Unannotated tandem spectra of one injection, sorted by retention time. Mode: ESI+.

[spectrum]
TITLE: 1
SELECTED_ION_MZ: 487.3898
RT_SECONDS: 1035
# ProductMz;Abundance
210.0842;35
217.9281;57
248.0842;38
284.8967;27
305.1100;186
306.1547;40
308.2742;27
315.0932;36
336.3032;65
389.3030;46
406.2101;65
414.1471;45
429.2372;130
432.1469;35
440.9607;30
441.1620;65
442.2408;29
445.2253;1000
446.2185;193
446.3555;44
447.2172;89
447.4762;49
451.7720;49
468.3343;58
470.0814;74
471.1128;78
471.3758;92
472.1155;29

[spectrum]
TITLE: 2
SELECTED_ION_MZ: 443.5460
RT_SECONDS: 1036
# ProductMz;Abundance
196.0217;410
209.0842;302
216.8966;322
225.1156;852
242.2092;281
254.0221;632
258.0532;933
261.0511;1000
261.2793;438
270.9590;250
283.1248;497
318.9917;250
324.0528;350
337.0938;277
353.0530;357
354.1473;348
372.1781;306
379.1781;352
397.1205;458
398.1245;508
399.1634;894
407.2719;391
419.8979;703
423.0544;346
424.4277;266
426.2094;463
427.0551;579
427.3153;313

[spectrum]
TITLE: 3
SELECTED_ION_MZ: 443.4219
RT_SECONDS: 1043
# ProductMz;Abundance
161.0791;274
184.9329;193
187.1155;155
195.1086;188
197.0211;145
261.0509;1000
263.2124;205
271.0182;300
271.1863;241
295.8655;199
313.0864;187
315.2407;144
333.0220;296
337.1363;153
366.1482;227
369.2408;304
371.1467;238
377.2091;189
385.0894;214
397.1512;632
398.3030;143
408.1780;245
425.0219;212
425.2993;269
426.0378;233
426.4919;380
428.9905;226
441.2719;171

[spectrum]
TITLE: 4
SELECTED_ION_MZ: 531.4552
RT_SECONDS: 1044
# ProductMz;Abundance
221.0216;172
228.1469;156
229.0842;386
302.2094;178
304.0220;99
310.0533;205
335.2719;448
346.0847;149
349.0366;1000
359.1294;112
365.0217;152
393.3662;148
399.1154;218
409.3035;133
411.3915;552
419.1789;295
455.3344;109
471.2718;98
485.2456;135
485.5334;349
488.1546;140
489.2411;830
490.3343;203
512.1270;147
513.4181;379
514.4199;97
515.3232;373
515.5389;183

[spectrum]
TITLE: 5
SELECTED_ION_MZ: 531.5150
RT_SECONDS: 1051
# ProductMz;Abundance
263.2411;319
269.2408;294
276.2958;359
323.0546;209
326.0844;330
349.1116;1000
350.1633;245
358.1688;174
360.1903;375
398.0273;179
418.1154;181
420.1154;261
451.9952;162
455.2722;208
468.8041;348
473.3478;282
474.1818;239
485.0805;404
485.2664;228
487.4128;171
488.1817;331
489.2726;896
491.3022;261
497.2959;203
512.4438;362
515.2925;294
515.5928;167
522.1785;169

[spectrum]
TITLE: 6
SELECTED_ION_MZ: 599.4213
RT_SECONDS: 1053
# ProductMz;Abundance
183.9593;198
187.1475;203
264.9293;200
269.1570;557
317.0854;188
319.3030;246
327.2092;178
337.1782;283
341.3031;194
360.0841;164
371.0884;1000
372.2409;303
408.2716;229
419.2380;255
431.2091;223
437.2410;288
518.9281;210
531.5529;176
532.1476;219
533.2091;175
555.1455;336
563.0596;288
563.3398;579
568.8034;263
572.7857;374
574.5329;226
580.5087;485
581.3047;643

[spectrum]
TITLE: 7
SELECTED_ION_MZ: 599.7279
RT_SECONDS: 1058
# ProductMz;Abundance
207.1153;561
209.0842;486
215.1016;888
233.2418;433
243.0408;683
263.1641;529
289.1469;433
301.2037;1000
308.9279;624
319.9906;519
334.0845;584
371.2391;405
375.4594;575
381.2716;418
415.3480;965
460.9281;530
471.2090;490
507.4257;885
519.0847;522
545.2222;702
546.8345;457
553.1454;653
555.1757;452
559.9906;523
578.1179;389
580.7727;873
581.4295;493
590.0857;950

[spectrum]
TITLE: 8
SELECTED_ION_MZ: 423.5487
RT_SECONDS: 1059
# ProductMz;Abundance
133.0750;218
135.0211;214
149.0839;203
163.1440;205
174.9283;202
177.1631;212
179.1867;244
189.1494;207
191.0986;577
195.0764;266
203.1776;354
205.1150;753
217.1213;732
231.2655;1000
233.2863;217
243.1383;389
244.9884;234
245.2056;587
256.3113;249
271.1704;276
298.0861;166
299.2052;345
353.3260;210
367.2505;250
373.3985;197
377.1270;340
407.3224;268
408.6780;199

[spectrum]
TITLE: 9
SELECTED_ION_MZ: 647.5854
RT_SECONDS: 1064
# ProductMz;Abundance
235.0341;137
291.0906;93
291.9910;31
329.0982;170
330.1425;35
335.1692;118
336.2326;73
337.2330;70
338.1892;38
347.1595;176
348.2585;41
367.0223;33
385.1798;358
386.1193;54
403.1583;62
423.2126;85
441.2458;1000
442.2783;275
443.3773;31
479.2967;40
535.2977;73
591.3464;569
592.3455;165
600.2705;34
604.3099;48
628.4388;32
629.3201;59
643.2821;53

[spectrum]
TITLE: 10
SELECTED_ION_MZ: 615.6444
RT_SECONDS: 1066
# ProductMz;Abundance
297.1937;64
333.2096;48
335.2449;108
337.2905;117
339.3099;93
357.2773;51
403.2525;61
449.2977;75
459.3505;47
477.5033;54
489.3034;48
491.2410;76
503.3834;107
505.3276;91
506.2513;58
517.4089;95
523.3919;222
524.4280;90
531.3209;82
541.4088;128
542.4849;61
559.3796;109
569.3036;100
570.2366;62
571.3444;74
595.4217;98
597.4344;1000
598.4230;351

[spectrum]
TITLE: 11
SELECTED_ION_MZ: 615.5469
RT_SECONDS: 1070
# ProductMz;Abundance
259.1688;58
317.2576;103
323.2321;60
335.2375;62
337.2470;137
339.2087;101
341.1933;61
343.2763;70
415.2568;59
445.4434;73
503.3233;146
505.3914;214
517.3265;60
521.3976;64
522.4003;83
523.4006;202
524.5001;99
532.4030;69
541.4425;163
542.4735;77
545.3795;63
557.3784;82
559.3801;62
569.2736;98
570.3621;120
596.4320;167
597.4112;1000
598.3912;537

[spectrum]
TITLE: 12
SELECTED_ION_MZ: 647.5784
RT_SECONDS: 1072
# ProductMz;Abundance
235.0502;119
273.0745;59
291.0952;132
292.1322;35
329.1680;169
330.0712;32
337.1239;23
341.2397;21
347.1221;116
348.0781;25
367.0625;32
385.2150;331
386.1725;70
403.2025;43
423.2090;42
441.2494;1000
442.2298;212
443.2441;26
479.2309;45
527.3230;24
535.3193;78
536.0917;22
591.2893;414
592.3190;189
593.2777;27
638.3490;21

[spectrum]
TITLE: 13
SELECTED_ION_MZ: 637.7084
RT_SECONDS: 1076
# ProductMz;Abundance
209.9281;76
218.7719;112
301.1005;530
303.2032;256
304.2636;78
310.1780;90
317.1942;103
335.2341;458
336.2096;110
337.2845;430
339.8045;85
349.3358;95
357.2327;1000
358.1953;385
359.2045;474
360.1613;212
473.8968;142
537.2889;98
563.3031;99
568.8661;75
574.4376;120
575.3701;97
586.8655;85
592.2408;151
612.1206;83
618.2485;173
621.2965;288
627.9370;86

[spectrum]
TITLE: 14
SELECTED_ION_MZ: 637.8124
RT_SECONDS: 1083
# ProductMz;Abundance
282.1156;477
303.2031;371
335.0921;221
343.2718;239
357.2318;1000
359.2565;463
361.1785;306
383.3972;311
419.7722;374
431.0946;353
459.7193;289
490.3033;333
513.1163;278
549.5857;295
557.1473;343
573.3354;301
575.4907;225
595.7732;693
599.4596;327
613.7094;736
617.3655;304
618.3152;365
619.5846;438
621.2640;678
622.7441;303
624.5528;287
630.1780;288
635.3660;281

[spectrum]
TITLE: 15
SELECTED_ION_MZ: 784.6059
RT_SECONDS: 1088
# ProductMz;Abundance
308.9905;98
396.3488;96
456.3968;148
470.8277;152
637.4036;138
665.2729;96
667.2307;227
668.2398;106
680.3183;104
682.9291;158
683.3799;300
689.4896;120
692.2341;154
696.1744;134
697.1784;95
702.3660;93
715.9261;153
736.1344;204
736.4822;361
737.2860;181
742.5531;139
744.2101;149
746.3107;143
747.3599;185
749.3818;115
765.2376;1000
766.2485;202
767.3152;377

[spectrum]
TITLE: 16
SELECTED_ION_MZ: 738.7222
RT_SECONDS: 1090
# ProductMz;Abundance
236.1411;238
237.1353;39
259.2411;31
301.9002;32
369.2065;70
370.4378;42
412.3368;30
456.3173;1000
457.3546;229
474.4001;404
475.4466;218
476.3951;35
480.3056;40
482.3476;573
483.3739;183
500.3441;165
501.3934;42
538.4323;32
558.5620;108
597.4161;31
598.4139;37
621.3677;38
637.4622;34
681.1166;48
701.9614;35
703.3967;32
718.6520;41
719.3333;56

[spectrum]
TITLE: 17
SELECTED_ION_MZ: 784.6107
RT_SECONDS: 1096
# ProductMz;Abundance
359.2094;492
528.7407;886
541.0272;248
609.0844;235
627.1577;247
649.8372;348
656.1504;584
663.2722;365
667.1522;241
682.1483;337
683.2278;354
684.1918;441
684.3592;447
701.3427;396
720.0099;343
735.9111;692
736.3108;425
737.2539;345
747.2867;420
754.7979;281
757.6784;238
762.7094;313
765.2803;247
765.7990;262
766.4992;1000
767.2397;441
782.1539;298
782.3240;470

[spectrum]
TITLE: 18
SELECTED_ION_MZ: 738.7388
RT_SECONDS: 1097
# ProductMz;Abundance
236.1541;177
237.1776;38
439.3010;80
456.3220;1000
457.3293;315
457.4750;78
458.3046;78
474.3371;574
475.3226;178
480.3514;56
482.3276;645
483.3304;255
500.4087;167
501.2219;42
533.2407;66
539.5153;37
591.1472;51
638.2405;39
638.6782;48
647.3529;43
657.9936;41
691.1019;46
692.3032;54
692.5608;41
693.3286;41
694.6619;37
712.9296;44
723.4377;65

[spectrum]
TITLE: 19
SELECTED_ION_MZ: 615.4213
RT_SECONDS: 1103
# ProductMz;Abundance
241.1278;140
315.2176;152
335.2852;292
339.1815;222
340.1921;152
342.0847;115
343.2345;132
397.4298;119
401.3783;133
429.3129;119
434.3031;124
499.1468;155
519.3650;125
522.4175;111
523.3661;175
528.3192;141
534.2769;291
535.3353;115
541.3573;125
546.2751;136
553.7394;116
559.3634;187
566.4283;128
585.4553;217
594.9948;136
596.4130;184
597.3690;1000
598.4049;412

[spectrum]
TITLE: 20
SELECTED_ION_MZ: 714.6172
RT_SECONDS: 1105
# ProductMz;Abundance
263.9595;58
279.1793;49
308.0537;57
317.1496;138
332.0733;446
333.1116;478
334.0764;196
335.1173;167
365.9127;100
372.9285;45
376.1218;83
378.1382;53
405.7101;44
406.1070;173
406.8754;67
408.0745;91
468.1783;50
527.9607;50
573.9594;50
574.3680;46
585.1791;57
615.4254;60
643.6794;63
653.3353;89
667.3466;47
668.0150;240
668.2827;1000
669.2827;458

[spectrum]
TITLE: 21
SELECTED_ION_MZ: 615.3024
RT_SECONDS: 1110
# ProductMz;Abundance
256.2092;231
309.3033;251
326.2555;417
337.3696;237
339.2870;282
379.3489;275
406.0842;227
412.1470;309
424.3969;346
431.3672;239
431.8355;226
439.9281;233
443.2882;317
474.4514;279
475.3748;274
477.3657;281
491.1507;317
503.3259;377
505.3346;315
524.5145;274
534.2435;277
542.3063;226
569.8031;318
585.3855;281
597.1885;221
597.4551;1000
598.3978;381
600.5228;271

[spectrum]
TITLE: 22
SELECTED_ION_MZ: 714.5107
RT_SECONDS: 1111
# ProductMz;Abundance
217.1469;84
226.0215;54
301.8656;75
315.1781;55
331.0825;94
332.0341;317
333.0667;325
334.1893;293
336.0840;56
337.8658;53
365.8522;66
406.1033;263
508.1159;61
511.2726;53
529.6173;69
610.4565;86
612.9912;101
614.8656;58
626.0536;59
634.9089;56
658.1106;59
667.3297;172
668.2880;1000
668.6098;57
669.3989;381
673.3039;68
697.9916;59
700.0844;61

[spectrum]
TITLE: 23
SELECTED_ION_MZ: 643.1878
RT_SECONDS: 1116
# ProductMz;Abundance
215.1155;1000
375.1783;695
388.1781;722
418.2411;632
455.0844;697
472.2040;737
493.9281;964
507.2092;509
525.1158;542
525.3707;729
542.4307;517
542.9418;522
543.7413;477
543.9662;630
551.0426;864
555.7433;555
563.2725;695
564.9958;463
580.1261;469
581.2006;836
584.3658;541
595.1783;997
597.2050;474
597.8660;757
625.3179;799
625.4603;592
625.8749;740
626.8043;894

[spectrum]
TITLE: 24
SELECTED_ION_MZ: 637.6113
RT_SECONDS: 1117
# ProductMz;Abundance
301.1818;148
321.8968;117
357.2756;431
371.0864;345
382.9593;182
421.1784;132
435.8344;197
456.1783;130
461.3681;119
477.2404;148
503.8032;180
509.7405;236
537.1469;236
559.7107;262
571.8389;135
576.7721;141
578.9170;285
590.7728;136
591.3967;209
594.2722;123
597.7655;133
608.8683;146
611.7113;425
614.1156;183
617.8354;138
618.2703;330
621.2890;1000
626.6188;144

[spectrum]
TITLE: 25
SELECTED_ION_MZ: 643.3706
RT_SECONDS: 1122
# ProductMz;Abundance
321.1469;410
461.0724;655
473.2342;595
479.4616;370
481.3983;825
497.7406;885
510.1469;445
544.4325;620
559.6154;414
566.2004;379
582.5535;467
583.7725;886
584.3185;650
585.7280;831
587.2689;447
593.6469;685
596.5890;532
599.1638;1000
600.7726;641
603.4281;693
604.1779;437
615.3967;666
615.6270;533
620.0570;386
623.8971;403
625.2332;895
629.2093;432
631.4593;504

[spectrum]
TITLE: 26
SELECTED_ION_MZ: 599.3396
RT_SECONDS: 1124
# ProductMz;Abundance
195.0846;406
247.0849;351
380.9946;651
425.9905;664
465.1471;792
473.5252;798
481.2718;407
482.1702;525
499.7719;507
501.0531;452
501.7397;357
513.4594;487
518.5857;1000
523.9381;911
525.3992;839
527.2091;462
528.4595;844
555.0898;574
556.1282;651
557.1155;664
557.8380;425
566.4281;865
568.7098;637
572.7717;354
573.9912;356
581.1716;363
582.3981;625
582.7125;957

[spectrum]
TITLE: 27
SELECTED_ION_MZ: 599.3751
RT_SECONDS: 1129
# ProductMz;Abundance
346.0532;414
449.1785;311
462.5550;738
466.1783;625
505.9427;285
506.1424;334
519.1780;647
522.3068;1000
534.2434;372
538.8347;436
540.8990;316
543.7720;628
544.0607;440
552.8353;342
553.7757;604
554.9427;709
555.8380;434
556.1555;515
557.8642;858
559.2719;576
562.8663;520
563.1531;435
574.9277;351
577.7093;758
580.6779;489
581.3970;571
581.8061;465
593.9910;553

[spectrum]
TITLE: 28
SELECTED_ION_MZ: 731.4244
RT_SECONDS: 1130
# ProductMz;Abundance
217.1158;720
341.3968;311
420.1155;330
458.1472;294
485.9955;575
494.0529;238
511.1160;585
522.0850;285
553.6151;579
597.9077;293
599.1778;250
631.3975;342
631.9698;249
637.4284;894
650.6780;332
663.5534;319
670.8966;357
679.1470;471
683.8701;707
684.7716;404
684.9634;432
685.2495;283
686.7200;1000
701.6332;655
702.4908;336
719.7721;457
728.6500;835
728.8243;254

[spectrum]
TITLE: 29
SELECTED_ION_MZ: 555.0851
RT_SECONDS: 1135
# ProductMz;Abundance
325.0843;351
326.1666;419
327.1142;891
338.1469;508
343.1782;323
344.1157;435
408.7409;271
409.0417;284
412.1798;353
441.1693;292
493.4642;367
494.3970;715
507.7408;412
508.8884;351
510.0239;367
511.1470;296
513.0396;1000
514.4905;260
517.0103;668
519.7093;522
520.3658;396
532.4279;295
532.9282;406
534.8967;336
537.0220;293
538.0844;362
539.1641;342
540.5857;627

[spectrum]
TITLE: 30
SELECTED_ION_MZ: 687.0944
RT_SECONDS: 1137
# ProductMz;Abundance
227.0530;727
249.0532;405
397.9000;467
415.1791;396
420.2094;734
455.1464;310
488.7286;719
515.3030;430
538.1586;478
558.0229;521
589.5844;406
596.1199;307
610.0226;475
610.6472;353
625.2597;557
636.1779;466
640.7114;298
641.9606;560
642.4031;943
644.4596;1000
645.2386;445
650.3066;401
650.8348;412
665.1158;731
667.8325;628
669.2925;524
671.2717;315
678.7780;570

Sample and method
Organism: Fungi
Acquired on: amaZon X
Preparation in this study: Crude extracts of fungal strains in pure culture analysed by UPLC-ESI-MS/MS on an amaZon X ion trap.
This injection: material: crude extract of pure fungal culture; method: UPLC-ESI-MS/MS, amaZon X; setting: root endosphere isolate
Study: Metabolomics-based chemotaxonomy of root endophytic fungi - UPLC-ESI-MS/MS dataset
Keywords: Endophytes, Fungi
